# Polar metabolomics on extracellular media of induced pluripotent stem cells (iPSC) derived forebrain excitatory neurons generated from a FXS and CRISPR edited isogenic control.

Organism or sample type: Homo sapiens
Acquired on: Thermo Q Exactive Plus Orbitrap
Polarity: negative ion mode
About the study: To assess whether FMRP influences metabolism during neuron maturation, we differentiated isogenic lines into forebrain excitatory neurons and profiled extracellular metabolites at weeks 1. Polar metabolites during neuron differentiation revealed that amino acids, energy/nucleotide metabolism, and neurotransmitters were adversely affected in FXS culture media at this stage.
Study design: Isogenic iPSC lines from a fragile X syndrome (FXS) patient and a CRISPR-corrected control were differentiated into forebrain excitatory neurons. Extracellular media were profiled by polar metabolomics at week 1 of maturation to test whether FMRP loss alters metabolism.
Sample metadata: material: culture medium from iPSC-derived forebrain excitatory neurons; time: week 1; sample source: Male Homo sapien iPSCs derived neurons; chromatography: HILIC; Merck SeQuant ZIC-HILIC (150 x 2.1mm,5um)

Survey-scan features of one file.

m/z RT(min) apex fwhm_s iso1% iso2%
166.053 0.21 1.4e6 10 - -
106.040 0.25 1.7e7 15 - -
107.035 0.25 7.4e6 13 - -
106.040 0.45 1.3e7 12 - -
134.046 0.55 3.9e5 36 - -
106.040 0.64 1.3e7 15 - -
107.035 0.67 5.8e6 17 - -
166.053 0.69 1.4e6 28 - -
107.035 0.93 6.2e6 9 - -
106.040 0.96 1.3e7 6 6 -
106.040 1.08 1.4e7 9 - -
107.035 1.15 6.6e6 10 - -
109.040 1.15 2.8e6 39 - -
105.045 1.15 1.0e6 19 - -
136.051 1.15 9.4e5 13 - -
82.040 1.15 7.7e5 44 - -
106.040 1.25 1.2e7 4 - -
166.053 1.27 1.3e6 9 - -
136.051 1.30 8.0e5 6 - -
106.040 1.42 1.4e7 13 - -
107.035 1.42 6.6e6 17 - -
166.053 1.42 1.4e6 16 - -
134.046 1.47 3.4e5 20 - -
107.035 1.54 7.0e6 9 - -
109.039 1.54 3.1e6 28 - -
120.056 1.54 1.4e6 22 - -
136.051 1.54 1.0e6 28 - -
82.040 1.54 9.0e5 41 - -
166.053 1.66 1.3e6 6 - -
106.040 1.73 1.5e7 9 - -
107.035 1.73 6.7e6 7 - -
120.056 1.73 1.4e6 17 - -
166.053 1.76 1.3e6 6 - -
90.008 1.76 8.1e5 35 - -
265.148 1.86 1.3e6 9 13 4
325.185 1.86 7.2e5 11 20 4
311.169 1.88 1.3e6 10 17 4
297.153 1.88 8.7e5 10 19 5
283.264 1.91 2.9e6 12 19 2
281.249 1.91 8.3e5 12 19 1
279.233 1.93 4.0e5 10 21 -
253.217 1.93 3.3e5 10 20 18
255.233 1.95 7.5e6 13 17 1
136.051 1.95 9.5e5 12 - -
248.080 1.95 9.4e5 9 23 -
374.245 1.96 8.5e5 9 24 3
227.201 1.96 7.5e5 11 - -
133.051 1.98 1.2e6 44 - -
90.008 1.98 9.6e5 9 - -
106.040 2.00 1.7e7 16 5 -
109.039 2.00 3.2e6 16 - -
92.024 2.00 1.3e6 44 - -
105.045 2.00 1.2e6 48 8 75
82.029 2.00 1.2e6 92 5 -
236.096 2.00 4.7e5 6 10 13
199.170 2.02 8.3e5 10 17 -
76.003 2.02 4.3e5 6 - -
87.043 2.07 3.8e5 11 - -
552.113 2.07 3.3e5 14 - -
104.254 2.07 2.9e5 6 - -
467.807 2.08 6.6e5 5 - -
469.097 2.08 5.5e5 10 - -
420.068 2.08 3.6e5 17 - -
468.129 2.10 4.8e8 9 21 3
937.267 2.10 1.9e7 10 43 13
134.046 2.10 3.2e6 11 7 -
117.033 2.10 1.0e6 10 - -
233.561 2.10 8.4e5 7 - -
104.143 2.10 8.1e5 8 - -
82.028 2.10 7.8e5 7 - -
78.958 2.10 7.8e5 10 - -
467.797 2.10 4.9e5 10 - -
171.138 2.10 4.2e5 11 - -
78.956 2.10 3.1e5 10 - -
499.110 2.10 4.9e5 8 - -
500.118 2.10 3.6e5 9 - -
174.980 2.12 8.9e5 8 - -
78.955 2.12 3.1e5 7 - -
468.456 2.12 6.4e5 7 23 -
468.024 2.12 6.3e5 4 - -
468.224 2.12 5.9e5 8 - -
467.814 2.12 3.6e5 6 - -
157.122 2.14 1.7e6 10 - -
143.107 2.14 1.3e6 4 - -
87.044 2.19 1.9e6 16 4 -
568.055 2.19 3.8e5 17 31 -
143.107 2.21 1.2e7 9 9 -
204.089 2.26 2.0e6 66 - -
225.089 2.26 3.5e5 9 - -
132.056 2.28 3.2e6 11 - -
83.024 2.28 2.8e6 141 - -
118.040 2.28 1.3e6 7 - -
136.051 2.28 9.2e5 19 6 -
234.113 2.28 8.3e5 7 11 -
129.091 2.31 5.8e5 4 - -
200.129 2.33 3.0e5 7 - -
307.134 2.36 3.5e6 7 13 4
867.225 2.38 6.7e5 7 41 -
398.087 2.38 2.2e7 7 15 2
132.056 2.40 3.3e6 4 - -
